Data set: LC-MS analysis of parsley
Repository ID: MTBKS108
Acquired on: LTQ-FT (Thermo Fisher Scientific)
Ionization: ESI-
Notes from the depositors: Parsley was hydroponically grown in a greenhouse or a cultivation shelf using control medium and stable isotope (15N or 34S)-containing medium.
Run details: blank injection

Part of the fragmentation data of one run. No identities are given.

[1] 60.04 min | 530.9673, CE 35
Product m/z = 168.9485, 257.2675, 269.2241, 280.9615, 308.8436, 331.1043, 362.1146, 380.9890, 384.3840, 395.0608, 433.2476, 446.4679, 468.4708, 484.2178, 485.1829, 488.0264, 495.0520, 496.2045, 498.2650, 511.0997, 512.4413, 513.2965
rel_int = 23, 32, 31, 84, 42, 55, 41, 31, 26, 28, 69, 23, 34, 24, 100, 37, 37, 37, 27, 43, 70, 22

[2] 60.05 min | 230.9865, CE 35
Product m/z = 72.9084, 94.9245, 98.9427, 100.9783, 109.0953, 113.1030, 127.1149, 128.1267, 142.8449, 159.1013, 168.0612, 173.1118, 174.0772, 184.1574, 184.9710, 186.9090, 200.1839, 200.9449, 213.1957, 215.1711, 216.2076, 230.9846
rel_int = 8, 6, 18, 6, 12, 6, 21, 6, 16, 7, 4, 10, 9, 9, 27, 19, 7, 5, 100, 16, 12, 13

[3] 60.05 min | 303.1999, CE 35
Product m/z = 213.2084, 229.1410, 241.1264, 257.1873, 259.1292, 267.0688, 275.1168, 285.1976, 287.3515
rel_int = 1, 3, 2, 1, 7, 4, 2, 100, 4

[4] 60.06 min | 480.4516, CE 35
Product m/z = 169.0740, 280.9724, 301.1620, 330.9709, 332.1297, 347.3208, 364.2600, 392.4280, 401.1470, 419.4318, 422.4519, 430.3852, 433.8984, 434.6972, 435.8471, 436.8889, 437.5121, 440.9319, 444.2379, 452.3430, 462.1590, 463.1774
rel_int = 66, 44, 23, 97, 15, 14, 24, 19, 14, 24, 16, 13, 51, 32, 100, 32, 14, 34, 39, 25, 25, 29

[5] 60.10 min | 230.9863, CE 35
Product m/z = 87.0012, 125.0586, 127.0473, 142.9101, 145.0303, 146.9425, 159.1030, 168.1991, 169.1850, 173.1944, 185.2018, 187.0549, 191.1565, 197.0624, 202.8683, 210.7730, 213.2202
rel_int = 5, 6, 12, 5, 16, 10, 6, 8, 21, 21, 43, 29, 26, 24, 11, 22, 100

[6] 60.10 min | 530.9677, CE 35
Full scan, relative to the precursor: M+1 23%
Product m/z = 219.2043, 276.8640, 281.0045, 331.1506, 355.4084, 384.9559, 386.2303, 403.4291, 434.3048, 443.3828, 457.4287, 459.5565, 463.3228, 474.9107, 484.0967, 485.2132, 487.6942, 492.4855, 503.2844, 507.2131, 512.0450, 513.5007
rel_int = 19, 21, 52, 27, 18, 34, 20, 24, 37, 36, 25, 29, 46, 21, 41, 100, 31, 34, 20, 18, 20, 22

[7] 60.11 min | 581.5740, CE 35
Product m/z = 197.2545, 269.1183, 281.0394, 326.2446, 381.1583, 410.1245, 417.7568, 451.5513, 483.2019, 491.3264, 493.1440, 496.0156, 501.4548, 506.9883, 508.5245, 513.7880, 521.7457, 535.2805, 537.4430, 545.2107, 559.3541, 563.0411
rel_int = 23, 42, 30, 47, 100, 30, 24, 24, 29, 41, 66, 24, 70, 26, 26, 73, 28, 93, 25, 43, 32, 98

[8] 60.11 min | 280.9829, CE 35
Product m/z = 96.9097, 98.0739, 131.0592, 147.1086, 165.1673, 179.0149, 199.0498, 200.2254, 212.8907, 235.0108, 237.0155, 239.0792, 241.1328, 261.0945, 263.0060, 265.1917
rel_int = 3, 3, 2, 2, 2, 2, 2, 2, 4, 6, 42, 4, 3, 9, 71, 100

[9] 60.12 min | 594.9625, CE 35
Product m/z = 356.9651, 449.2756, 499.2719, 506.3273, 527.3824, 531.0458, 538.4517, 548.2316, 549.4802, 550.2548, 551.0683, 558.2750, 561.2541, 575.4714, 577.2801, 578.0063
rel_int = 3, 4, 6, 2, 3, 100, 2, 5, 4, 2, 3, 1, 5, 1, 7, 1

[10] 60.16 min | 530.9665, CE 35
Product m/z = 281.1023, 305.2996, 330.9512, 384.0463, 389.2643, 429.2327, 444.7808, 458.7681, 465.3931, 468.2736, 471.4091, 472.1503, 484.3400, 485.1378, 486.3790, 487.2825, 488.8062, 490.3919, 491.0324, 496.1044, 502.6674, 513.1058
rel_int = 28, 21, 100, 18, 29, 30, 26, 22, 27, 44, 61, 17, 55, 61, 18, 61, 48, 64, 17, 17, 21, 44

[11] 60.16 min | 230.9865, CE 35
Product m/z = 91.0703, 114.8753, 143.0878, 157.1342, 163.0941, 169.0983, 171.1319, 185.0415, 187.0720, 190.8287, 203.1291, 213.2318, 215.1599
rel_int = 6, 14, 13, 11, 7, 43, 12, 19, 39, 17, 17, 100, 10

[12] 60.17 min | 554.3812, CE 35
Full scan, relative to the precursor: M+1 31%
Product m/z = 278.9673, 350.1774, 353.2422, 355.0507, 367.2751, 368.1620, 430.4521, 446.1766, 458.2961, 461.5509, 467.8242, 470.0347, 495.3511, 508.5366, 535.4009, 536.3154, 537.6257, 546.0094
rel_int = 1, 4, 8, 2, 100, 1, 1, 1, 2, 2, 1, 2, 2, 4, 4, 1, 2, 2

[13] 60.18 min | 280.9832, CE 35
Product m/z = 97.0607, 139.1334, 149.1277, 212.9644, 220.8643, 224.2515, 235.2062, 237.0195, 239.2274, 246.8827, 253.1019, 263.2299, 265.0886, 279.1262
rel_int = 2, 3, 3, 2, 4, 2, 7, 41, 3, 2, 5, 54, 100, 2

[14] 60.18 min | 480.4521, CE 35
Product m/z = 169.1050, 267.3172, 268.3043, 281.0224, 285.1416, 324.3031, 331.0037, 337.1049, 345.3049, 372.1278, 384.2260, 385.4117, 392.1991, 413.2151, 417.2575, 420.0915, 423.4761, 434.0895, 435.9948, 444.3089, 461.0804, 462.3963
rel_int = 6, 14, 9, 48, 11, 9, 38, 9, 11, 5, 13, 5, 5, 5, 16, 6, 7, 100, 28, 10, 8, 71

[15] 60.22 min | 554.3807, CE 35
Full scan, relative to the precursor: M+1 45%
Product m/z = 186.1876, 353.3219, 366.7388, 367.3672, 458.3453, 508.0659, 510.3303, 535.6276, 536.2701
rel_int = 2, 5, 6, 100, 2, 1, 2, 2, 1

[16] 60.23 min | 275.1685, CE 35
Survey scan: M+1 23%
Product m/z = 230.9980, 254.9370, 257.1827, 258.9420, 271.0576
rel_int = 6, 1, 100, 2, 1

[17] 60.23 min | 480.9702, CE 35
Product m/z = 153.0376, 168.9245, 213.0973, 281.0582, 289.0123, 330.9222, 381.2101, 385.2110, 394.0021, 397.0825, 401.7199, 409.0801, 422.1579, 434.2966, 435.5121, 436.7210, 437.4439, 442.1962, 454.1926, 462.4812, 463.2451, 464.4342
rel_int = 20, 74, 19, 68, 20, 100, 26, 43, 19, 16, 20, 33, 61, 44, 38, 44, 21, 16, 28, 73, 88, 40

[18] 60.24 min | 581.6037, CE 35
Product m/z = 268.9568, 281.1273, 330.8282, 347.1312, 357.2971, 381.1617, 465.1497, 480.0632, 489.1336, 491.7081, 497.4039, 501.1979, 507.2272, 513.2217, 523.1705, 535.5549, 545.6351, 554.5317, 558.1111, 561.0073, 561.6583, 563.7197
rel_int = 27, 100, 11, 12, 11, 10, 14, 16, 26, 10, 30, 9, 19, 23, 25, 27, 20, 12, 25, 32, 20, 51

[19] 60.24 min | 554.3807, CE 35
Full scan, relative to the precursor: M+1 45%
Product m/z = 263.8764, 273.1737, 353.2597, 363.2044, 367.3324, 368.3856, 370.3989, 383.0542, 409.0245, 424.1104, 425.0677, 431.2097, 481.9387, 497.0584, 509.3162, 510.6645, 511.3724, 516.5845, 519.2686, 524.8929, 532.0999, 537.0435
rel_int = 1, 2, 5, 1, 100, 50, 2, 1, 2, 2, 2, 4, 3, 2, 2, 6, 2, 2, 1, 5, 6, 11

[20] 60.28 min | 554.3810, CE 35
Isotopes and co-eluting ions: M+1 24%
Product m/z = 186.2199, 353.3243, 367.3563, 536.1011
rel_int = 1, 9, 100, 2

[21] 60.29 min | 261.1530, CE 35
Product m/z = 232.8335, 243.1527, 245.2102
rel_int = 1, 100, 3

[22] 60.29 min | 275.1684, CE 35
Product m/z = 231.0275, 257.2122, 270.9596
rel_int = 3, 100, 2

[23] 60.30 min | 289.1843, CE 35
Product m/z = 226.9204, 245.0074, 246.0528, 261.0772, 271.1826, 273.1907
rel_int = 1, 1, 2, 2, 100, 5

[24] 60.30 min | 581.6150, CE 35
Product m/z = 219.1374, 269.1106, 319.0073, 359.0466, 381.1670, 435.3132, 451.1935, 460.0029, 501.2401, 509.4554, 513.5118, 514.1159, 523.1025, 535.2692, 536.5836, 543.4356, 546.5709, 547.4724, 548.8239, 552.1636, 562.9992, 581.6216
rel_int = 19, 29, 25, 26, 39, 43, 39, 71, 24, 47, 21, 21, 25, 100, 93, 20, 23, 22, 30, 21, 67, 21

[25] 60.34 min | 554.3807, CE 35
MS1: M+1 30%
Product m/z = 186.1842, 267.0931, 353.2885, 354.3184, 367.3263, 368.3192, 477.4930, 486.2234, 491.2911, 509.1543, 511.6562, 537.2755, 546.4613
rel_int = 1, 1, 7, 6, 100, 60, 2, 2, 2, 4, 1, 4, 1

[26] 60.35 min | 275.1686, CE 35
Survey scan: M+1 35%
Product m/z = 186.9895, 230.9926, 257.1614, 259.1225
rel_int = 1, 2, 100, 2

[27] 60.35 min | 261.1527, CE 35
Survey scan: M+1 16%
Product m/z = 216.9949, 243.1550, 245.3018
rel_int = 2, 100, 4

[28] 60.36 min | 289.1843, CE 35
Product m/z = 244.9311, 271.2945, 273.3362
rel_int = 3, 100, 4

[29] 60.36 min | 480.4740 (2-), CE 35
Product m/z = 168.9564, 221.0571, 245.2405, 281.0843, 300.2733, 331.0966, 331.9185, 401.3274, 408.2239, 412.8950, 429.5233, 431.6447, 435.2142, 436.3524, 436.9695, 437.5938, 444.2719, 445.3573, 461.1967, 462.1482, 462.9957, 943.0156
rel_int = 14, 18, 33, 26, 26, 51, 64, 16, 18, 43, 30, 16, 100, 46, 30, 15, 59, 14, 53, 37, 47, 22

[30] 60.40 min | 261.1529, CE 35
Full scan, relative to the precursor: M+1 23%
Product m/z = 215.1544, 243.1390, 245.2126
rel_int = 1, 100, 2

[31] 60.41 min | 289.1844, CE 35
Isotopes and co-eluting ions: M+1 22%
Product m/z = 227.1532, 245.2040, 271.1862, 273.1976
rel_int = 2, 4, 100, 2

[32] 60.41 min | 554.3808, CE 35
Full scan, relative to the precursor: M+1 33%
Product m/z = 317.1013, 339.3933, 353.3374, 355.2704, 357.3897, 361.4221, 367.2654, 368.4194, 381.4540, 407.2872, 425.2000, 457.7870, 465.8677, 479.0888, 506.0773, 509.2396, 519.1948, 520.2487, 522.7376, 537.1028, 537.8341, 538.9622
rel_int = 3, 8, 10, 2, 2, 2, 100, 52, 7, 2, 2, 3, 2, 2, 2, 7, 4, 2, 2, 20, 3, 2

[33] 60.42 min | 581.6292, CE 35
Product m/z = 276.8197, 318.9482, 321.1829, 330.9659, 332.7913, 387.2364, 395.4244, 408.2079, 411.4781, 445.8035, 447.3319, 502.5044, 507.7813, 523.4413, 535.2625, 536.2834, 539.4702, 541.0854, 545.3702, 561.2136, 563.1382, 571.9968
rel_int = 31, 30, 23, 58, 45, 29, 72, 50, 35, 32, 32, 72, 49, 23, 84, 100, 32, 30, 51, 57, 34, 32

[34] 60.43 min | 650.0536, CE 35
Product m/z = 317.2417, 339.0842, 460.9905, 487.2930, 493.4988, 536.3620, 570.4521, 572.2294, 577.0026, 582.3680, 588.1758, 589.3235, 602.5281, 603.3382, 604.4691, 605.4742, 613.4077, 618.6011, 630.2492, 631.2167, 632.9019, 640.6535
rel_int = 18, 10, 11, 8, 10, 16, 19, 13, 10, 19, 10, 26, 22, 22, 100, 14, 11, 10, 14, 41, 10, 14

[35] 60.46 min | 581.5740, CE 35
Product m/z = 273.2270, 319.1124, 347.8100, 394.9747, 434.9830, 453.5514, 462.1900, 474.8116, 485.6788, 496.8449, 501.3655, 505.0640, 512.9150, 521.6823, 523.4937, 535.3943, 538.4759, 545.2075, 546.2173, 551.2234, 558.1388, 563.3947
rel_int = 20, 34, 23, 22, 31, 17, 18, 36, 57, 14, 12, 12, 62, 64, 29, 60, 14, 25, 29, 20, 37, 100

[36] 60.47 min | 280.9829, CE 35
Product m/z = 139.0038, 145.1310, 183.1406, 193.0904, 222.1291, 223.0371, 224.2080, 235.0105, 237.1237, 239.0811, 248.0818, 252.8805, 260.9385, 263.0415, 265.1547
rel_int = 2, 3, 4, 2, 3, 4, 2, 14, 54, 3, 5, 9, 8, 92, 100

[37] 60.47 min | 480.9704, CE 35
Product m/z = 219.2437, 231.2770, 240.8543, 245.1395, 281.0098, 313.1198, 331.1308, 384.7125, 400.4879, 413.9514, 425.0963, 434.3456, 435.2706, 436.6839, 437.3618, 443.7893, 444.5217, 445.2566, 451.4060, 462.7671, 463.4217, 464.7810
rel_int = 21, 19, 13, 46, 62, 15, 60, 26, 38, 30, 16, 17, 38, 59, 39, 33, 28, 31, 56, 34, 100, 23

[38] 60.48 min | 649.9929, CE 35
Product m/z = 421.1151, 431.2380, 436.0127, 459.4451, 481.2874, 485.7048, 489.3233, 504.9370, 549.8083, 563.1463, 582.1443, 588.4157, 591.2861, 602.3122, 603.3144, 604.4874, 605.3726, 606.2787, 613.6349, 626.4871, 632.2904
rel_int = 9, 7, 13, 11, 33, 7, 16, 18, 7, 6, 10, 17, 29, 12, 15, 100, 9, 21, 32, 23, 7

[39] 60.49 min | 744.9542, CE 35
Product m/z = 255.0368, 409.0242, 433.1479, 472.0189, 507.2717, 508.3181, 617.3481, 624.6774, 625.6686, 653.9586, 659.4819, 676.1041, 680.9453, 686.4526, 687.0581, 698.3246, 699.0136, 699.6179, 701.0937, 722.1343, 725.3451, 727.6257
rel_int = 3, 4, 3, 5, 22, 30, 4, 2, 2, 4, 4, 3, 100, 2, 3, 15, 3, 2, 4, 6, 8, 11

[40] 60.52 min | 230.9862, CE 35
Product m/z = 86.8997, 128.8716, 167.2179, 172.9167, 185.1663, 186.1038, 186.8962, 190.9041, 201.0563, 210.9833, 212.9882
rel_int = 12, 10, 13, 33, 57, 19, 100, 11, 20, 18, 49

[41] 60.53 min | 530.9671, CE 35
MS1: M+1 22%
Product m/z = 219.1361, 255.1455, 269.0549, 281.1432, 331.0872, 344.9103, 359.3478, 381.1255, 434.1351, 435.3739, 463.0113, 468.4153, 484.5204, 486.5117, 487.5778, 494.9832, 500.7437, 503.1945, 510.8106, 512.5592, 513.5443, 521.7564
rel_int = 36, 13, 13, 42, 16, 27, 13, 16, 18, 17, 24, 39, 100, 37, 69, 22, 28, 15, 22, 73, 24, 22

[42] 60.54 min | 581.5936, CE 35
Product m/z = 222.9937, 279.1448, 281.0809, 291.1990, 294.2073, 324.0777, 331.0671, 339.3971, 431.1735, 457.2993, 485.3613, 519.1664, 521.5759, 522.3918, 531.2855, 535.1784, 537.4627, 541.1495, 547.2466, 551.3959, 563.1617, 563.9634
rel_int = 13, 14, 100, 13, 22, 29, 28, 17, 41, 17, 46, 14, 27, 65, 12, 61, 33, 73, 23, 32, 78, 13

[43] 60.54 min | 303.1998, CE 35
Product m/z = 225.2237, 241.2429, 243.1181, 245.1803, 259.0798, 285.2407, 287.0120
rel_int = 1, 2, 1, 2, 1, 100, 1

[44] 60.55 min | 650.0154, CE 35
Product m/z = 295.0009, 358.9971, 370.2197, 485.0052, 494.4420, 537.7839, 547.4415, 560.0745, 562.6506, 581.9895, 589.4749, 603.7049, 604.5320, 605.4241, 606.3503, 612.5818, 613.6691, 617.5689, 622.5497, 626.5339, 629.9139, 631.7098
rel_int = 30, 43, 21, 31, 22, 32, 45, 16, 45, 38, 32, 69, 22, 22, 31, 69, 33, 16, 21, 47, 55, 100

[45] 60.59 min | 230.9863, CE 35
Product m/z = 87.0787, 101.0101, 128.9339, 143.0709, 151.0645, 159.1200, 168.1152, 169.1199, 170.9823, 173.0577, 181.0320, 185.0667, 186.8709, 189.1610, 195.0436, 202.1703, 203.1637, 212.0763, 213.1317
rel_int = 5, 7, 15, 12, 15, 6, 6, 3, 5, 8, 12, 11, 40, 12, 10, 3, 4, 11, 100

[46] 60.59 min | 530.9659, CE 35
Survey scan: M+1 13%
Product m/z = 268.9615, 281.0812, 283.3001, 330.9493, 381.0369, 424.3027, 434.1340, 441.3577, 448.4620, 457.0093, 467.3074, 469.2875, 484.3080, 485.0506, 486.9538, 494.4258, 502.1432, 504.9695, 507.8221, 511.4197, 512.4665, 513.1527
rel_int = 27, 100, 37, 73, 26, 29, 71, 45, 34, 44, 34, 31, 30, 37, 92, 51, 52, 25, 28, 31, 65, 52

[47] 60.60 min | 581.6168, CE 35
Product m/z = 281.0236, 331.1038, 367.6917, 380.8526, 409.3051, 431.1106, 454.8472, 476.8233, 485.1027, 495.4880, 517.4037, 523.1332, 524.1291, 528.6873, 534.9125, 535.8488, 538.2732, 546.1314, 560.9415, 561.6824, 563.2497, 564.2700
rel_int = 25, 9, 48, 18, 21, 14, 12, 8, 15, 30, 8, 51, 18, 26, 53, 30, 14, 32, 37, 24, 100, 9

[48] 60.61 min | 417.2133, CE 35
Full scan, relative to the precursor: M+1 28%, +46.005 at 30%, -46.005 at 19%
Product m/z = 124.9522, 172.9321, 186.9585, 240.7405, 247.2454, 257.1104, 261.1515, 333.1647, 335.2589, 341.1109, 353.0085, 357.0516, 366.9326, 371.1782, 371.9867, 373.2915, 374.9774, 378.1034, 388.9245, 397.4076, 399.3002, 414.7740
rel_int = 14, 38, 100, 9, 25, 7, 45, 20, 9, 7, 29, 4, 5, 44, 9, 38, 11, 4, 5, 9, 48, 8

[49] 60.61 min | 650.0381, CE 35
Product m/z = 318.0302, 368.3386, 395.3027, 401.1580, 434.1023, 443.3168, 491.3516, 519.6103, 524.9418, 556.8640, 560.7664, 561.9116, 574.3414, 578.0579, 582.1965, 604.0421, 610.1145, 613.9824, 626.8593, 629.9260, 631.4151, 632.5377
rel_int = 13, 7, 7, 11, 5, 20, 6, 12, 7, 6, 6, 30, 10, 7, 8, 100, 7, 26, 26, 12, 41, 40

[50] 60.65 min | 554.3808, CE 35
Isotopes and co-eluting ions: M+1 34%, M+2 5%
Product m/z = 185.9855, 197.1646, 214.1706, 339.2990, 367.3193, 381.4207, 456.2968, 508.2615, 534.0908, 535.6706, 536.5942
rel_int = 1, 2, 1, 74, 100, 5, 1, 3, 1, 3, 4

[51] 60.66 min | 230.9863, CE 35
Product m/z = 69.0426, 87.0101, 93.9197, 126.8819, 143.1704, 171.0843, 173.1690, 174.0835, 181.1846, 184.9317, 187.0334, 196.8727, 211.0408, 213.1474
rel_int = 2, 4, 4, 5, 9, 10, 4, 4, 2, 4, 16, 3, 7, 100

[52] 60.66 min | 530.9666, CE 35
Product m/z = 231.0189, 267.0754, 281.0542, 327.1253, 331.1785, 335.1686, 339.2590, 381.1244, 395.3554, 398.9344, 416.0184, 436.7944, 440.9689, 461.0647, 482.2203, 484.9554, 487.2094, 495.3428, 508.4113, 511.4596, 512.4186, 520.8809
rel_int = 28, 31, 60, 27, 60, 22, 81, 90, 25, 26, 27, 22, 25, 44, 23, 74, 87, 84, 100, 34, 34, 50

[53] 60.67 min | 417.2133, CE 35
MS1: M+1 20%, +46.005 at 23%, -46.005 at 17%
Product m/z = 135.1123, 165.1278, 169.1918, 173.0822, 187.1292, 215.2112, 216.1037, 233.2903, 247.2635, 261.2217, 284.0544, 289.3513, 298.9228, 301.1870, 351.0430, 353.1793, 359.1844, 366.9331, 371.2123, 373.2655, 381.3737, 399.2916
rel_int = 5, 5, 8, 64, 51, 9, 11, 6, 100, 64, 4, 4, 4, 5, 4, 4, 9, 6, 49, 38, 8, 23

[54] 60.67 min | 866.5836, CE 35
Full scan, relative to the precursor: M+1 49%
Product m/z = 339.2728, 492.3574, 526.3745, 588.2064, 658.5070, 679.4761, 693.4977, 740.0756, 741.7538, 746.1196, 762.9891, 766.1686, 782.0533, 784.4578, 801.2324, 820.6907, 848.7961
rel_int = 28, 41, 28, 2, 2, 100, 10, 4, 1, 3, 3, 2, 2, 3, 2, 5, 3

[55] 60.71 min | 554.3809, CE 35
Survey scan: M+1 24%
Product m/z = 186.1852, 214.1643, 322.2815, 339.2784, 353.1036, 367.3165, 457.9879, 477.7057, 482.1574, 507.3314, 518.1744, 535.1592, 536.4279
rel_int = 1, 2, 1, 100, 3, 97, 3, 3, 2, 1, 2, 1, 3

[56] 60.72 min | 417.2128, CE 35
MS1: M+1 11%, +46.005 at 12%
Product m/z = 173.1274, 185.1663, 187.1688, 247.2021, 261.2009, 299.3091, 319.2889, 328.8073, 341.3914, 349.0538, 353.0094, 355.4350, 357.3320, 366.8841, 371.2990, 373.2610, 374.1542, 389.4506, 399.2853, 401.2370, 402.3586, 409.0066
rel_int = 85, 7, 68, 100, 78, 5, 8, 6, 6, 14, 12, 5, 15, 6, 35, 48, 10, 5, 19, 7, 6, 9

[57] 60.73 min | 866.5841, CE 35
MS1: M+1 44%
Product m/z = 325.1893, 387.2096, 478.2111, 492.3734, 506.5205, 509.5587, 512.3032, 526.4529, 564.9966, 679.4910, 693.6454, 753.8510, 771.8394, 810.3538, 820.3638, 830.3837, 848.8484
rel_int = 7, 2, 2, 35, 2, 2, 2, 18, 2, 100, 13, 2, 3, 7, 7, 12, 9

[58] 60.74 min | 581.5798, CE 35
Product m/z = 209.2120, 281.0793, 313.6823, 331.1136, 367.2034, 390.9445, 475.3727, 485.2409, 487.8456, 493.1896, 501.3099, 518.3283, 523.1856, 534.6457, 535.9158, 537.2252, 549.6143, 553.7114, 561.4195, 562.3436, 563.0895, 564.1500
rel_int = 20, 33, 20, 100, 25, 33, 19, 21, 33, 23, 20, 58, 40, 49, 36, 35, 53, 23, 19, 60, 34, 33

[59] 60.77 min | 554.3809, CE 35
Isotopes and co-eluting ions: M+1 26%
Product m/z = 169.1365, 186.1789, 214.1256, 316.9360, 339.3485, 353.3915, 367.3893, 381.4174, 396.8770, 458.1163, 475.6812, 492.8279, 493.7654, 508.0444, 510.9689, 512.5733, 518.2953, 536.0048, 536.8983, 541.7963
rel_int = 1, 2, 4, 1, 90, 1, 100, 6, 2, 1, 2, 2, 1, 3, 2, 1, 1, 1, 2, 1

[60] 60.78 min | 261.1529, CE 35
Product m/z = 187.1790, 216.9664, 243.1610, 245.1652
rel_int = 1, 2, 100, 3

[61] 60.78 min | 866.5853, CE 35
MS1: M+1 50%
Product m/z = 339.1751, 474.7109, 492.3790, 506.5640, 526.4437, 540.3538, 679.5973, 693.5562, 755.2782, 769.9899, 819.8968, 827.3983, 844.7796
rel_int = 14, 1, 22, 2, 11, 4, 100, 3, 3, 1, 3, 2, 3

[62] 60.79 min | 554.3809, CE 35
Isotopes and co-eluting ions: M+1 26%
Product m/z = 197.0716, 270.8983, 299.2046, 306.2563, 339.3943, 340.3835, 350.0209, 351.0764, 363.9259, 367.3421, 368.2274, 375.0585, 382.2553, 467.5105, 475.3583, 485.1331, 487.2038, 509.2195, 511.2650, 519.0374, 537.2186, 545.8174
rel_int = 2, 7, 1, 6, 70, 34, 2, 2, 3, 100, 48, 3, 2, 3, 3, 2, 4, 11, 6, 3, 6, 3

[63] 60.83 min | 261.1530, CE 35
Product m/z = 243.2195, 245.2796
rel_int = 100, 1
